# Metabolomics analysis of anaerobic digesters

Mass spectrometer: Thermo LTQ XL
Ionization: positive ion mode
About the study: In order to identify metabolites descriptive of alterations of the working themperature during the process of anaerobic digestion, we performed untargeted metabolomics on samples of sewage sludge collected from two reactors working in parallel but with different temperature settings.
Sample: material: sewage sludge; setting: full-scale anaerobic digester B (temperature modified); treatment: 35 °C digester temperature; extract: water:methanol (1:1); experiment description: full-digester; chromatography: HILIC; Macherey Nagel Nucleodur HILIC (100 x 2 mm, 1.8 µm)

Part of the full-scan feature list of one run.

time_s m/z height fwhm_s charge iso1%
649 240.109 5.4e4 10 - -
649 761.018 3.5e4 23 - -
649 432.981 2.9e4 8 - -
649 106.045 1.7e4 11 - -
650 347.032 6.1e4 13 - -
650 292.959 5.2e4 45 - -
651 188.999 8.9e4 29 - -
651 140.068 6.5e4 28 - -
651 162.950 5.8e4 52 - -
651 128.953 4.5e4 16 - -
651 186.976 3.8e4 11 - -
651 268.985 2.7e4 16 - -
651 508.991 1.9e4 10 - -
652 268.977 3.7e4 18 - -
652 328.926 1.2e5 13 - -
652 82.026 1.0e5 31 - -
653 269.012 3.9e4 7 - -
653 574.935 2.4e4 21 - -
653 656.940 1.8e4 5 - -
654 164.920 3.4e5 10 - -
654 246.923 2.1e5 10 - -
654 410.930 7.0e4 12 - -
654 104.978 3.6e4 29 - -
654 269.020 1.8e4 4 - -
654 104.967 1.7e4 10 - -
656 104.968 1.5e4 7 - -
658 186.987 4.6e4 10 - -
658 492.932 4.5e4 10 - -
658 594.204 2.8e4 17 - -
658 263.083 1.7e4 5 - -
658 180.894 1.6e4 7 - -
659 105.007 2.7e4 10 - -
659 258.131 2.4e4 11 - -
659 60.044 2.4e5 28 - -
659 448.981 3.2e4 12 - -
659 371.079 1.9e4 7 - -
661 147.022 1.4e4 6 - -
662 330.060 1.7e4 12 - -
664 244.954 1.2e5 51 - -
665 88.075 5.8e4 36 - -
665 104.968 1.2e4 11 - -
666 60.044 2.8e5 10 - -
666 392.095 2.0e4 19 - -
666 279.159 1.3e4 15 - -
666 164.029 1.3e4 9 - -
666 59.060 3.8e5 16 - -
666 128.953 6.1e4 49 - -
666 308.090 3.7e4 11 - -
666 212.086 1.7e4 5 - -
666 107.966 1.6e4 9 - -
666 655.415 1.4e4 3 - -
667 287.116 8.5e4 17 - -
667 269.006 4.7e4 15 - -
667 308.087 2.6e4 19 - -
667 186.976 2.1e4 11 - -
667 254.983 1.8e4 11 - -
668 104.989 1.3e5 5 - -
668 483.622 3.1e4 27 - -
668 375.250 2.7e4 17 - -
669 390.099 2.5e5 62 1 10
669 241.000 2.4e4 10 - -
669 180.894 2.1e4 11 - -
670 80.948 1.5e5 46 - -
670 325.072 5.1e4 23 - -
670 268.097 3.8e4 7 - -
670 463.626 3.5e4 6 - -
670 413.084 3.0e4 27 - -
670 122.964 2.4e4 10 - -
670 268.978 2.1e4 8 - -
670 120.101 2.0e4 9 - -
671 593.201 1.6e5 62 - -
671 494.083 1.2e5 47 1 14
671 658.090 2.8e4 28 - -
671 199.039 1.2e4 10 - -
671 367.978 1.1e4 5 - -
672 268.994 6.7e4 21 - -
672 308.089 4.5e4 17 - -
672 508.989 2.2e4 16 - -
672 106.045 1.4e4 19 - -
672 241.101 1.4e4 10 - -
673 246.951 4.1e4 15 - -
673 105.007 4.0e4 10 - -
673 450.649 6.6e4 27 2 55
673 82.945 4.5e4 35 - -
673 187.002 3.8e4 14 - -
673 524.622 2.1e4 24 - -
673 121.974 2.1e4 17 - -
674 165.113 3.6e4 16 - -
674 464.127 1.8e4 23 - -
674 187.032 1.6e4 12 - -
674 186.958 1.6e4 20 - -
675 186.991 7.9e4 7 - -
675 586.182 1.3e4 8 - -
676 104.976 5.2e4 6 - -
676 576.086 4.6e4 42 - -
676 507.328 3.5e4 17 - -
676 453.082 2.6e4 28 - -
676 186.977 1.8e4 8 - -
676 186.978 1.8e4 4 - -
677 463.302 3.2e4 53 - -
677 173.788 1.9e4 46 - -
677 330.059 1.8e4 6 - -
677 105.004 1.6e4 18 - -
677 391.283 1.1e4 7 - -
678 240.109 2.0e4 11 - -
678 328.954 1.4e4 6 - -
679 452.634 4.0e4 35 - -
679 453.136 3.9e4 6 - -
679 684.764 2.6e4 6 - -
679 530.981 2.6e4 6 - -
679 597.172 2.5e4 52 - -
679 331.081 4.9e4 13 - -
679 451.647 2.5e4 23 - -
679 443.628 2.0e4 29 - -
679 414.077 1.9e4 37 - -
680 262.981 1.2e5 100 - -
680 366.975 1.2e5 51 - -
680 186.991 6.9e4 6 - -
680 308.086 3.2e4 13 - -
680 286.106 2.7e4 36 - -
680 286.120 2.3e4 7 - -
681 344.984 1.1e5 33 - -
681 82.026 5.5e4 27 - -
681 391.103 2.6e4 16 - -
681 285.975 2.4e4 52 - -
681 106.971 2.4e4 7 - -
681 114.091 1.9e4 13 - -
681 106.996 1.7e4 8 - -
681 99.360 1.5e4 17 - -
681 194.733 1.5e4 29 - -
682 60.044 3.8e5 10 - -
682 186.991 6.4e4 10 - -
682 104.108 3.5e4 14 - -
683 88.075 6.2e4 14 - -
683 448.978 4.8e4 42 - -
683 164.029 1.9e4 16 - -
683 121.974 1.7e4 25 - -
685 452.636 3.1e4 12 - -
685 187.003 2.0e4 9 - -
685 471.613 1.7e4 4 - -
686 192.141 5.5e4 24 - -
686 368.051 1.6e4 9 - -
686 412.080 2.4e5 59 - -
686 310.091 1.4e5 68 - -
686 62.981 3.0e4 8 - -
686 508.989 1.9e4 17 - -
686 371.079 1.9e4 26 - -
686 277.062 9.2e3 7 - -
687 123.092 2.5e4 11 - -
687 310.099 2.4e4 30 - -
687 279.159 1.7e4 9 - -
687 330.062 1.3e4 11 - -
688 594.204 3.7e4 18 - -
688 419.276 3.0e4 31 - -
688 187.002 1.6e4 13 - -
688 460.622 1.6e4 21 - -
688 367.978 1.5e4 15 - -
689 186.992 5.6e4 5 - -
689 64.018 1.9e4 13 - -
690 260.927 3.3e4 21 - -
691 180.894 1.5e4 6 - -
691 60.063 1.2e4 7 - -
692 146.094 1.1e4 10 - -
693 325.072 8.6e4 18 - -
693 326.067 6.5e4 36 1 16
693 464.951 1.3e4 7 - -
693 609.175 5.6e4 64 - -
693 308.102 4.8e4 10 - -
693 428.054 4.3e4 32 - -
693 204.967 3.8e4 48 - -
693 80.993 2.5e4 40 - -
693 144.927 2.1e4 55 - -
693 567.328 1.7e4 7 - -
693 308.933 1.6e4 24 - -
693 176.102 1.2e4 11 - -
693 613.147 1.0e4 7 - -
693 302.944 1.0e4 8 - -
694 286.970 3.5e4 10 - -
694 148.060 2.7e4 25 - -
694 105.007 1.9e4 11 - -
694 122.945 1.6e4 39 - -
695 510.056 1.8e4 22 - -
695 289.112 1.5e4 16 - -
696 615.183 3.5e4 21 - -
696 595.197 3.0e4 57 - -
696 375.250 2.0e4 11 - -
696 451.616 1.9e4 12 - -
696 262.925 1.8e4 14 - -
697 60.044 4.1e5 11 - -
697 346.051 1.2e5 32 1 11
697 82.944 2.6e4 11 - -
697 382.949 2.5e4 18 - -
697 610.178 2.0e4 22 - -
697 451.646 1.7e4 10 - -
697 180.894 1.5e4 9 - -
697 106.045 9.4e3 9 - -
698 287.116 1.9e5 27 - -
698 406.072 5.6e4 32 - -
698 311.095 1.7e4 42 - -
698 187.003 9.3e3 6 - -
699 122.964 8.1e4 44 - -
699 180.987 6.1e4 5 - -
699 332.073 2.5e4 6 - -
699 104.997 1.9e4 6 - -
699 104.999 1.3e4 11 - -
699 153.063 9.9e3 7 - -
700 286.107 3.3e4 28 - -
700 360.958 2.9e4 50 - -
700 308.104 2.8e4 20 - -
700 242.961 2.1e4 33 - -
700 59.061 1.3e4 7 - -
700 178.924 1.1e4 7 - -
700 98.918 2.2e4 16 - -
700 391.103 1.8e4 11 - -
700 386.073 1.5e4 24 - -
701 81.987 7.4e4 21 - -
702 218.943 1.1e5 52 - -
702 300.946 6.8e4 33 - -
702 453.136 1.5e4 9 - -
702 214.083 1.0e4 12 - -
703 121.969 1.8e4 15 - -
704 268.103 2.1e4 16 - -
705 80.947 5.7e4 5 - -
705 302.944 1.6e4 11 - -
705 330.061 1.3e4 19 - -
705 201.026 9.2e3 9 - -
706 212.106 4.2e4 16 - -
706 203.972 1.8e4 17 - -
706 332.074 1.7e4 17 - -
706 551.353 1.3e4 26 - -
706 76.503 9.4e3 7 - -
706 289.112 9.0e3 6 - -
707 195.079 3.8e5 14 1 3
707 217.061 1.4e5 15 - -
707 239.043 4.7e4 10 - -
707 308.101 4.0e4 19 - -
707 156.042 2.4e4 30 - -
707 198.185 2.3e4 58 - -
707 78.955 1.8e4 37 - -
708 164.106 1.5e4 7 - -
709 233.035 3.9e4 11 - -
711 76.075 1.5e4 22 - -
711 166.016 1.4e4 20 - -
711 452.633 1.3e4 9 - -
712 180.987 6.4e4 4 - -
712 562.106 1.3e4 6 - -
713 277.062 1.5e4 17 - -
713 391.283 1.1e4 11 - -
713 180.894 9.9e3 9 - -
714 345.170 1.7e4 12 - -
714 194.731 9.9e3 34 - -
715 502.372 1.0e4 15 - -
715 234.917 8.8e3 19 - -
715 292.959 9.5e3 6 - -
716 80.947 5.6e4 19 - -
716 220.941 2.5e4 42 - -
716 101.070 2.1e4 18 - -
716 311.095 1.7e4 16 - -
717 268.097 3.4e4 29 - -
717 331.081 2.3e4 6 - -
717 308.086 1.6e4 6 - -
718 64.018 1.2e4 11 - -
720 288.118 2.0e4 10 - -
722 308.086 2.3e4 9 - -
722 362.025 1.3e4 38 - -
723 286.108 4.3e4 13 - -
723 308.104 2.2e4 19 - -
723 82.944 1.9e4 31 - -
723 584.120 1.8e4 6 - -
723 178.924 1.2e4 14 - -
723 265.111 3.2e4 16 - -
723 452.633 1.3e4 7 - -
723 384.025 1.0e4 11 - -
723 266.156 9.4e3 11 - -
723 246.951 8.9e3 8 - -
724 112.895 1.7e4 21 - -
725 80.947 4.5e4 17 - -
725 524.304 1.1e4 8 - -
726 138.938 4.1e4 51 - -
726 611.172 1.2e4 25 - -
727 308.101 3.5e4 23 - -
727 435.249 1.7e4 26 - -
727 214.083 1.4e4 19 - -
727 375.250 1.3e4 7 - -
727 146.093 1.0e4 10 - -
727 158.985 8.5e3 8 - -
728 165.109 5.5e4 15 - -
728 471.352 1.2e4 4 - -
728 64.008 1.2e4 25 - -
728 286.127 1.2e4 13 - -
730 81.987 6.3e4 71 - -
730 286.128 1.3e4 11 - -
730 74.096 6.2e4 20 - -
730 286.097 2.0e4 21 - -
730 324.076 1.5e4 8 - -
730 65.012 1.1e4 9 - -
730 611.354 9.2e3 12 - -
731 450.648 5.0e4 36 - -
731 286.107 4.1e4 11 - -
731 240.015 1.1e4 4 - -
731 593.701 1.0e4 12 - -
732 286.120 4.5e4 24 - -
732 286.104 3.1e4 14 - -
732 121.974 1.3e4 18 - -
732 324.059 1.2e4 5 - -
734 366.054 3.0e4 32 - -
734 391.224 1.0e4 6 - -
735 325.072 8.7e4 23 - -
735 288.117 3.4e4 5 - -
735 594.203 3.2e4 34 - -
735 331.080 1.8e4 7 - -
735 162.950 1.3e4 9 - -
735 508.331 1.0e4 4 - -
736 268.103 2.8e4 20 - -
736 105.995 2.5e4 15 - -
736 459.136 1.7e4 32 - -
736 386.072 1.7e4 40 - -
736 601.689 1.6e4 6 - -
736 414.321 1.2e4 11 - -
737 166.106 4.0e4 28 - -
737 308.089 2.2e4 8 - -
737 61.047 1.5e4 9 - -
737 606.133 1.4e4 5 - -
737 60.045 1.1e4 5 - -
737 207.158 9.7e3 11 - -
738 217.104 8.8e3 10 - -
738 164.106 2.0e4 17 - -
738 595.127 1.8e4 26 - -
739 122.964 4.9e4 12 - -
739 101.070 2.7e4 17 - -
739 346.163 2.1e4 18 - -
739 584.119 1.7e4 14 - -
739 402.046 9.4e3 10 - -
739 100.111 8.6e3 10 - -
740 270.094 1.2e4 7 - -
740 78.955 1.1e4 9 - -
741 595.196 2.0e4 24 - -
741 595.379 1.5e4 6 - -
743 165.109 6.0e4 10 - -
743 96.921 5.5e4 33 - -
743 268.097 4.9e4 16 - -
743 458.635 3.6e4 9 - -
743 212.086 3.4e4 55 - -
743 118.086 2.3e4 23 - -
743 286.253 8.5e3 11 - -
744 326.067 7.2e4 26 - -
744 80.947 2.6e4 6 - -
744 451.149 2.5e4 26 2 86
744 391.284 1.3e4 15 - -
745 287.116 2.9e5 112 - -
745 234.916 1.1e4 13 - -
746 606.134 1.9e4 11 - -
746 594.875 1.9e4 16 - -
746 601.689 1.1e4 5 - -
746 308.104 1.4e4 7 - -
746 193.143 9.4e3 10 - -
747 285.973 1.1e4 5 - -
748 382.028 2.4e4 12 - -
748 610.176 1.0e4 11 - -
749 344.166 2.7e5 44 1 11
749 123.091 1.1e5 26 - -
749 82.026 2.3e4 8 - -
749 289.113 1.9e4 11 - -
749 214.083 1.3e4 32 - -
749 166.113 1.0e4 4 - -
750 326.067 6.7e4 19 - -
750 78.955 1.2e4 16 - -
751 286.108 3.8e4 8 - -
751 112.895 2.9e4 10 - -
751 601.187 2.6e4 9 - -
751 269.100 1.6e4 19 - -
751 391.283 1.2e4 10 - -
752 325.072 9.7e4 19 - -
752 80.947 3.6e4 7 - -
752 164.106 2.4e4 14 - -
752 82.945 1.0e4 6 - -
752 420.279 9.1e3 17 - -
753 594.206 3.0e4 7 - -
753 122.945 1.1e4 11 - -
753 124.094 9.6e3 10 - -
753 114.892 8.6e3 11 - -
753 639.153 1.5e4 9 - -
754 375.250 1.1e4 28 - -
754 306.263 1.0e4 9 - -
755 286.104 2.7e4 8 - -
755 308.103 1.4e4 5 - -
755 98.918 1.1e4 66 - -
756 165.109 7.5e4 12 - -
757 112.895 1.9e4 21 - -
757 118.086 1.6e4 8 - -
757 269.101 8.3e3 5 - -
759 192.141 8.9e4 58 - -
759 80.947 2.5e4 19 - -
759 466.623 1.8e4 10 - -
759 595.126 1.7e4 16 - -
759 305.156 1.1e4 5 - -
760 622.373 1.1e4 8 - -
760 286.131 1.1e4 6 - -
760 204.967 1.0e4 11 - -
761 324.062 1.3e4 13 - -
